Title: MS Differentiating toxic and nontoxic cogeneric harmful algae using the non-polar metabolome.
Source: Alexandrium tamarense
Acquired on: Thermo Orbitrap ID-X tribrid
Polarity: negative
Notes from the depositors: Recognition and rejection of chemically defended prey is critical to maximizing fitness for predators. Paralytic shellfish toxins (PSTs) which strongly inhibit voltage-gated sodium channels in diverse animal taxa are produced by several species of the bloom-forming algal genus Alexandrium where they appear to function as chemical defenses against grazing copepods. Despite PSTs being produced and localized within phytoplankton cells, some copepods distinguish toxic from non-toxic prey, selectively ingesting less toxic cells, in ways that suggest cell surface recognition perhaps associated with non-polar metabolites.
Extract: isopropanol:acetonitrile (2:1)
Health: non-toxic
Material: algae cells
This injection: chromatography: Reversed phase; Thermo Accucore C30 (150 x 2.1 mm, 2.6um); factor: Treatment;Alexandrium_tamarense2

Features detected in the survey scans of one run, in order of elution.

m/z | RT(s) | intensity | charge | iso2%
670.440 | 284 | 1.5e5 | - | -
959.913 | 284 | 1.5e5 | - | -
507.443 | 284 | 1.5e5 | - | -
611.446 | 285 | 5.3e5 | 1 | -
646.472 | 285 | 2.3e5 | - | -
829.522 | 285 | 2.2e5 | 1 | -
1173.911 | 285 | 1.3e5 | 1 | -
1249.942 | 285 | 1.9e5 | 1 | -
514.460 | 285 | 1.4e5 | - | -
487.441 | 286 | 6.3e5 | 1 | 31
855.537 | 287 | 4.2e5 | 1 | -
726.495 | 287 | 1.8e5 | - | -
789.529 | 287 | 1.7e5 | - | -
893.630 | 287 | 1.2e5 | 1 | -
699.476 | 287 | 6.4e5 | 1 | 32
654.531 | 287 | 4.7e5 | 1 | 11
686.477 | 287 | 3.6e5 | 1 | 31
867.545 | 287 | 3.3e5 | 1 | -
627.465 | 287 | 2.9e5 | 1 | -
523.474 | 287 | 2.9e5 | 1 | -
963.627 | 287 | 2.8e5 | 1 | -
563.504 | 287 | 2.6e5 | - | -
823.482 | 287 | 2.2e5 | 1 | -
1085.945 | 287 | 2.0e5 | 1 | -
1297.981 | 287 | 1.5e5 | - | -
665.536 | 287 | 1.4e5 | - | -
680.628 | 287 | 1.4e5 | - | -
733.672 | 287 | 1.2e5 | - | -
752.515 | 288 | 7.5e5 | - | -
633.473 | 288 | 4.9e5 | 1 | -
649.614 | 288 | 3.6e5 | 1 | -
684.524 | 288 | 3.5e5 | 1 | -
1374.012 | 288 | 2.1e5 | 1 | 40
565.456 | 288 | 1.6e5 | - | -
821.499 | 288 | 1.5e5 | - | -
754.464 | 288 | 1.3e5 | 1 | -
567.510 | 288 | 1.3e5 | - | -
923.525 | 288 | 1.2e5 | - | -
640.471 | 288 | 1.2e5 | - | -
917.544 | 288 | 3.2e5 | 1 | -
745.468 | 288 | 3.1e5 | 1 | -
841.656 | 288 | 2.1e5 | - | -
1325.974 | 288 | 2.0e5 | 1 | -
835.538 | 288 | 2.0e5 | 1 | -
830.592 | 288 | 1.8e5 | 1 | -
975.955 | 289 | 2.3e5 | 1 | -
853.620 | 289 | 2.0e5 | 1 | -
589.556 | 289 | 1.6e5 | - | -
1111.961 | 289 | 1.4e5 | - | -
820.317 | 289 | 1.4e5 | - | -
455.014 | 289 | 1.2e5 | - | -
979.667 | 289 | 3.3e5 | 1 | -
769.547 | 289 | 2.6e5 | - | -
693.640 | 289 | 2.4e5 | 1 | -
1124.661 | 289 | 1.3e5 | 1 | -
845.630 | 289 | 1.2e5 | 1 | -
779.547 | 290 | 5.1e5 | 1 | 11
663.629 | 290 | 4.0e5 | 1 | -
842.555 | 290 | 4.0e5 | 1 | -
843.526 | 290 | 4.0e5 | 1 | 16
1275.958 | 290 | 1.7e5 | 1 | -
889.533 | 290 | 1.2e5 | 1 | -
581.457 | 290 | 5.9e5 | 1 | -
661.614 | 290 | 5.7e5 | - | -
649.460 | 290 | 2.6e5 | 1 | 29
593.587 | 290 | 1.4e5 | 1 | -
791.652 | 291 | 5.3e5 | 1 | 19
662.617 | 291 | 4.0e5 | 1 | -
844.571 | 291 | 3.7e5 | 1 | -
493.463 | 291 | 3.2e5 | - | -
549.490 | 291 | 3.1e5 | 1 | -
705.640 | 291 | 2.2e5 | 1 | -
895.646 | 291 | 2.0e5 | 1 | -
770.487 | 291 | 1.3e5 | - | -
689.500 | 292 | 3.2e5 | 1 | -
857.522 | 292 | 1.4e5 | 1 | -
580.494 | 292 | 1.3e5 | - | -
677.515 | 292 | 3.6e5 | 1 | -
771.484 | 292 | 2.9e5 | 1 | -
248.961 | 292 | 2.6e5 | - | -
845.688 | 292 | 2.6e5 | 1 | -
679.624 | 292 | 2.6e5 | - | -
1301.974 | 292 | 2.2e5 | 1 | -
773.467 | 292 | 1.3e5 | - | -
1327.974 | 292 | 1.2e5 | 1 | -
825.566 | 293 | 4.4e5 | 1 | 31
785.536 | 293 | 3.9e5 | 1 | -
989.469 | 293 | 1.5e5 | 1 | -
719.502 | 293 | 1.2e5 | 1 | -
829.543 | 293 | 4.0e5 | 1 | -
775.508 | 293 | 2.4e5 | 1 | 25
971.569 | 293 | 1.2e5 | 1 | -
949.572 | 293 | 1.2e5 | 1 | -
1013.550 | 294 | 2.4e5 | 1 | -
606.510 | 294 | 2.3e5 | - | -
750.529 | 295 | 3.9e5 | 1 | -
156.981 | 295 | 1.2e5 | - | -
624.520 | 296 | 4.5e5 | 1 | -
810.276 | 296 | 3.4e5 | 1 | -
159.975 | 296 | 2.8e5 | - | -
856.572 | 296 | 1.2e5 | - | -
625.552 | 297 | 1.9e5 | 1 | -
614.492 | 297 | 1.8e5 | 1 | -
721.468 | 297 | 1.5e5 | - | -
609.473 | 297 | 1.3e5 | - | -
170.833 | 297 | 3.4e5 | - | -
168.836 | 297 | 2.3e5 | - | -
627.464 | 297 | 2.2e5 | 1 | -
172.830 | 297 | 1.9e5 | - | -
634.505 | 297 | 1.9e5 | - | -
807.574 | 297 | 1.2e5 | - | -
652.484 | 298 | 5.7e5 | 1 | -
983.539 | 298 | 2.0e5 | 1 | -
1201.943 | 298 | 1.8e5 | 1 | 31
666.531 | 298 | 1.4e5 | 1 | -
960.679 | 298 | 1.2e5 | 1 | -
829.522 | 298 | 1.7e5 | - | -
158.978 | 298 | 1.2e5 | - | -
699.476 | 299 | 4.6e5 | 1 | 28
692.547 | 299 | 1.6e5 | 1 | -
870.548 | 299 | 1.6e5 | 1 | -
793.599 | 299 | 1.3e5 | - | -
673.460 | 300 | 2.1e5 | 1 | 40
843.672 | 300 | 1.6e5 | 1 | -
654.531 | 300 | 1.5e5 | 1 | -
358.994 | 300 | 1.2e5 | - | -
683.489 | 300 | 3.4e5 | - | -
923.525 | 300 | 2.1e5 | 1 | -
830.637 | 300 | 1.7e5 | 1 | -
709.505 | 301 | 5.1e5 | 1 | 12
703.563 | 301 | 1.6e5 | 1 | -
1011.571 | 301 | 1.3e5 | 1 | -
752.516 | 302 | 2.9e5 | - | -
524.489 | 302 | 2.7e5 | 1 | -
693.640 | 302 | 1.8e5 | - | -
629.499 | 302 | 1.7e5 | 1 | -
823.482 | 302 | 1.4e5 | 1 | -
405.017 | 302 | 1.3e5 | - | -
955.667 | 302 | 4.1e5 | 1 | 22
563.504 | 302 | 3.4e5 | - | -
726.500 | 302 | 2.9e5 | - | -
663.629 | 302 | 2.2e5 | 1 | -
799.558 | 302 | 1.3e5 | 1 | -
999.534 | 303 | 3.2e5 | 1 | -
606.510 | 303 | 2.5e5 | - | -
674.536 | 303 | 1.4e5 | 1 | -
945.662 | 303 | 1.3e5 | - | -
814.561 | 303 | 2.4e5 | 1 | -
739.516 | 303 | 2.0e5 | 1 | -
1325.974 | 303 | 1.4e5 | 1 | -
747.589 | 303 | 1.2e5 | - | -
706.563 | 304 | 3.9e5 | 1 | -
684.492 | 304 | 1.7e5 | - | -
1149.365 | 304 | 1.3e5 | 1 | -
649.460 | 304 | 2.8e5 | - | -
675.629 | 304 | 1.7e5 | - | -
879.636 | 304 | 1.4e5 | - | -
564.507 | 304 | 1.3e5 | - | -
1013.550 | 304 | 1.2e5 | 1 | -
1025.550 | 304 | 1.2e5 | 1 | -
635.598 | 305 | 7.7e5 | 1 | 10
1301.974 | 305 | 4.3e5 | 1 | 51
1273.981 | 305 | 2.1e5 | 1 | -
770.487 | 305 | 1.6e5 | - | -
1300.977 | 305 | 1.5e5 | - | -
773.467 | 305 | 1.4e5 | - | -
645.486 | 305 | 1.3e5 | - | -
771.484 | 305 | 6.8e5 | 1 | 10
1005.683 | 305 | 5.6e5 | 1 | 31
716.523 | 305 | 3.2e5 | 1 | -
677.584 | 305 | 2.8e5 | 1 | -
818.592 | 305 | 2.4e5 | 1 | -
755.547 | 305 | 1.5e5 | - | -
681.531 | 305 | 1.4e5 | 1 | -
437.023 | 305 | 1.3e5 | - | -
519.027 | 305 | 1.3e5 | - | -
787.609 | 305 | 1.2e5 | 1 | -
605.587 | 306 | 6.3e5 | 1 | 9
248.961 | 306 | 3.5e5 | - | -
698.540 | 306 | 1.6e5 | 1 | -
651.520 | 306 | 1.5e5 | 1 | -
801.565 | 307 | 7.0e5 | 1 | 15
607.603 | 307 | 1.5e5 | 1 | -
259.002 | 307 | 1.3e5 | - | -
972.715 | 307 | 1.2e5 | 1 | -
1173.292 | 307 | 5.8e5 | 1 | 82
703.599 | 307 | 1.9e5 | 1 | -
981.524 | 307 | 1.8e5 | 1 | -
662.536 | 307 | 1.3e5 | 1 | -
993.647 | 307 | 1.3e5 | 1 | -
1005.634 | 307 | 1.2e5 | 1 | -
685.505 | 308 | 3.3e5 | - | -
639.484 | 308 | 3.2e5 | 1 | -
675.476 | 308 | 1.8e5 | 1 | -
1327.990 | 308 | 1.3e5 | - | -
291.008 | 308 | 1.3e5 | - | -
779.652 | 308 | 5.3e5 | 1 | 12
789.625 | 308 | 3.4e5 | 1 | -
728.515 | 309 | 4.2e5 | - | -
844.607 | 309 | 2.7e5 | 1 | -
797.499 | 309 | 1.7e5 | 1 | -
391.001 | 309 | 1.4e5 | - | -
299.099 | 309 | 3.8e5 | - | -
345.104 | 309 | 2.1e5 | - | -
660.488 | 310 | 7.2e5 | 1 | -
719.656 | 310 | 3.7e5 | 1 | -
811.552 | 310 | 3.0e5 | 1 | -
805.668 | 310 | 5.4e5 | 1 | -
855.559 | 310 | 2.5e5 | 1 | 21
1080.698 | 310 | 1.9e5 | 1 | -
801.523 | 310 | 1.2e5 | 1 | -
774.466 | 310 | 1.2e5 | - | -
650.458 | 310 | 1.2e5 | - | -
613.331 | 311 | 1.7e5 | 2 | -
1067.627 | 311 | 1.5e5 | 1 | 37
721.468 | 311 | 1.3e5 | - | -
653.480 | 311 | 6.7e5 | 1 | 8
626.467 | 311 | 1.3e5 | - | -
1227.670 | 312 | 5.4e5 | 1 | 24
652.484 | 312 | 2.1e5 | - | -
373.010 | 312 | 1.6e5 | - | -
785.566 | 313 | 7.1e5 | 1 | 11
627.465 | 313 | 5.9e5 | 1 | -
753.555 | 313 | 1.6e5 | 1 | -
831.572 | 313 | 1.4e5 | 1 | -
695.503 | 313 | 1.8e5 | 1 | -
853.554 | 313 | 1.8e5 | - | -
584.525 | 314 | 4.7e5 | 1 | -
686.504 | 314 | 2.3e5 | 1 | -
800.553 | 314 | 2.1e5 | - | -
971.678 | 314 | 1.8e5 | - | -
649.513 | 314 | 1.4e5 | 1 | -
749.534 | 314 | 3.7e5 | 1 | -
625.460 | 314 | 3.1e5 | - | -
577.520 | 314 | 2.3e5 | 1 | -
537.490 | 314 | 2.3e5 | 1 | -
507.479 | 314 | 1.9e5 | 1 | -
523.511 | 314 | 1.7e5 | - | -
731.594 | 314 | 1.6e5 | 1 | -
1252.977 | 314 | 1.5e5 | - | -
844.571 | 314 | 1.3e5 | 1 | -
1018.661 | 314 | 1.3e5 | 1 | -
521.495 | 314 | 1.2e5 | - | -
843.537 | 314 | 1.2e5 | - | -
665.500 | 315 | 6.4e5 | 1 | -
1066.655 | 315 | 6.0e5 | 1 | 31
1279.973 | 315 | 4.2e5 | 1 | 33
1225.981 | 315 | 2.7e5 | 1 | -
781.563 | 315 | 2.6e5 | 1 | -
845.630 | 315 | 2.5e5 | 1 | -
571.497 | 315 | 1.9e5 | - | -
819.614 | 315 | 1.3e5 | - | -
1278.976 | 315 | 1.3e5 | - | -
855.636 | 315 | 2.7e5 | 1 | -
1626.109 | 315 | 1.9e5 | 1 | 94
622.541 | 315 | 1.9e5 | - | -
580.494 | 315 | 1.8e5 | - | -
638.536 | 315 | 1.6e5 | - | -
509.495 | 315 | 1.5e5 | 1 | -
736.535 | 316 | 5.8e5 | 1 | -
563.504 | 316 | 1.4e5 | - | -
782.525 | 316 | 5.5e5 | 1 | 21
658.518 | 316 | 4.6e5 | 1 | 34
983.539 | 316 | 2.4e5 | - | -
1490.058 | 316 | 2.2e5 | 1 | 71
858.548 | 316 | 1.7e5 | - | -
706.563 | 316 | 1.5e5 | - | -
764.581 | 316 | 1.5e5 | 1 | -
255.233 | 316 | 1.5e5 | - | -
727.603 | 316 | 1.3e5 | - | -
685.537 | 316 | 1.2e5 | - | -
747.484 | 317 | 6.7e5 | 1 | 18
1577.079 | 317 | 6.6e5 | 1 | 99
1542.023 | 317 | 2.9e5 | 1 | -
1024.517 | 317 | 2.4e5 | - | -
1027.494 | 317 | 1.3e5 | - | -
943.501 | 318 | 7.2e5 | 1 | 40
746.487 | 318 | 2.1e5 | - | -
997.519 | 318 | 1.7e5 | 1 | -
1089.504 | 318 | 1.6e5 | 1 | -
749.467 | 318 | 1.2e5 | - | -
1836.062 | 318 | 2.8e5 | 1 | 95
1699.092 | 318 | 2.5e5 | 1 | -
1041.510 | 318 | 1.3e5 | 1 | -
1570.038 | 319 | 4.5e5 | 1 | 84
173.436 | 319 | 2.5e5 | - | -
1132.826 | 319 | 2.0e5 | 1 | -
773.499 | 319 | 1.7e5 | 1 | -
1878.057 | 319 | 1.5e5 | 1 | 93
1028.496 | 319 | 1.5e5 | - | -
1725.109 | 320 | 6.1e5 | 1 | 71
819.586 | 320 | 2.1e5 | - | -
705.512 | 320 | 4.9e5 | 1 | -
801.565 | 320 | 2.8e5 | 1 | -
1069.666 | 320 | 1.6e5 | 1 | -
664.309 | 320 | 1.2e5 | - | -
1479.042 | 321 | 3.0e5 | 1 | 76
884.564 | 321 | 2.9e5 | 1 | -
1696.085 | 321 | 2.2e5 | 1 | 78
1517.058 | 321 | 1.6e5 | 1 | 102
704.516 | 321 | 1.2e5 | - | -
173.435 | 321 | 2.8e5 | - | -
676.513 | 321 | 2.2e5 | 1 | -
819.615 | 321 | 1.9e5 | 1 | -
628.552 | 321 | 1.7e5 | 1 | -
722.503 | 321 | 1.7e5 | 1 | -
831.559 | 321 | 1.6e5 | - | -
694.563 | 322 | 6.6e5 | 1 | 13
905.652 | 322 | 5.2e5 | 1 | 23
775.558 | 322 | 4.2e5 | 1 | -
1354.005 | 322 | 3.4e5 | 1 | -
605.587 | 322 | 2.7e5 | - | -
621.582 | 322 | 2.4e5 | - | -
598.497 | 322 | 1.7e5 | 1 | -
560.481 | 322 | 1.5e5 | 1 | -
844.608 | 322 | 1.4e5 | - | -
797.500 | 323 | 6.8e5 | 1 | 14
787.552 | 323 | 3.7e5 | 1 | -
781.563 | 323 | 2.9e5 | 1 | -
248.961 | 323 | 1.6e5 | - | -
796.503 | 323 | 1.5e5 | - | -
800.626 | 323 | 7.3e5 | 1 | 17
1380.005 | 323 | 2.7e5 | 1 | 37
667.515 | 323 | 1.5e5 | - | -
929.493 | 323 | 1.3e5 | - | -
985.540 | 323 | 1.3e5 | 1 | -
780.728 | 323 | 1.2e5 | - | -
675.476 | 324 | 7.1e5 | 1 | 31
799.482 | 324 | 3.9e5 | 1 | -
255.233 | 324 | 2.9e5 | - | -
845.630 | 324 | 2.2e5 | 1 | -
694.524 | 324 | 1.7e5 | 1 | -
636.601 | 324 | 1.6e5 | - | -
580.530 | 324 | 1.2e5 | - | -
1121.934 | 324 | 3.9e5 | 1 | 39
527.433 | 324 | 1.4e5 | - | -
1037.511 | 325 | 3.3e5 | 1 | 26
897.662 | 325 | 2.3e5 | - | -
1275.889 | 325 | 2.2e5 | 1 | 41
869.561 | 325 | 5.3e5 | 1 | 17
991.506 | 325 | 3.1e5 | 1 | 24
635.598 | 325 | 2.4e5 | - | -
507.443 | 325 | 1.9e5 | 1 | -
959.495 | 325 | 1.3e5 | 1 | -
1352.028 | 326 | 6.1e5 | 1 | 49
1636.046 | 326 | 5.3e5 | 1 | 91
1007.865 | 326 | 3.2e5 | 1 | 33
779.725 | 326 | 1.8e5 | - | -
917.485 | 326 | 1.7e5 | 1 | -
1608.052 | 326 | 1.3e5 | 1 | -
915.551 | 326 | 1.2e5 | - | -
791.545 | 326 | 2.6e5 | 1 | 38
947.678 | 326 | 2.6e5 | 1 | 29
1147.950 | 326 | 1.6e5 | 1 | -
743.583 | 326 | 1.5e5 | 1 | -
913.534 | 326 | 1.2e5 | 1 | -
1042.585 | 327 | 2.0e5 | - | -
159.975 | 327 | 1.8e5 | - | -
898.665 | 327 | 1.5e5 | - | -
1163.381 | 327 | 1.2e5 | - | -
1041.582 | 327 | 1.2e5 | - | -
453.395 | 327 | 1.2e5 | - | -
701.492 | 328 | 7.7e5 | 1 | 33
1033.881 | 328 | 4.6e5 | 1 | 30
467.284 | 328 | 4.4e5 | 1 | -
367.358 | 328 | 4.3e5 | 1 | -
577.520 | 328 | 2.5e5 | 1 | -
1380.022 | 328 | 1.7e5 | 1 | -
858.595 | 328 | 1.6e5 | - | -
509.495 | 328 | 1.6e5 | - | -
1378.044 | 328 | 6.3e5 | 1 | 52
717.615 | 329 | 6.8e5 | 1 | 18
825.498 | 329 | 3.9e5 | 1 | 15
1634.067 | 329 | 3.5e5 | 1 | 57
735.589 | 329 | 1.4e5 | 1 | -
704.494 | 329 | 1.2e5 | - | -
900.621 | 329 | 1.4e5 | 1 | -
174.956 | 329 | 1.3e5 | - | -
887.626 | 329 | 1.3e5 | - | -
844.571 | 329 | 1.2e5 | 1 | -
951.514 | 330 | 7.3e5 | 1 | 10
1504.091 | 330 | 2.6e5 | 1 | 59
1273.874 | 330 | 1.3e5 | - | -
523.511 | 330 | 1.3e5 | - | -
827.539 | 331 | 5.7e5 | 1 | 25
880.579 | 331 | 3.0e5 | - | -
248.961 | 331 | 2.2e5 | - | -
521.495 | 331 | 1.9e5 | 1 | -
1406.038 | 331 | 1.8e5 | 1 | 60
592.449 | 331 | 1.2e5 | - | -
823.515 | 331 | 2.3e5 | 1 | -
707.656 | 331 | 2.2e5 | 1 | -
821.630 | 331 | 1.7e5 | 1 | -
537.490 | 331 | 1.6e5 | - | -
719.656 | 332 | 2.4e5 | - | -
951.546 | 332 | 2.2e5 | - | -
858.548 | 332 | 1.8e5 | - | -
777.698 | 332 | 1.4e5 | - | -
595.541 | 332 | 1.3e5 | - | -
689.645 | 332 | 1.3e5 | - | -
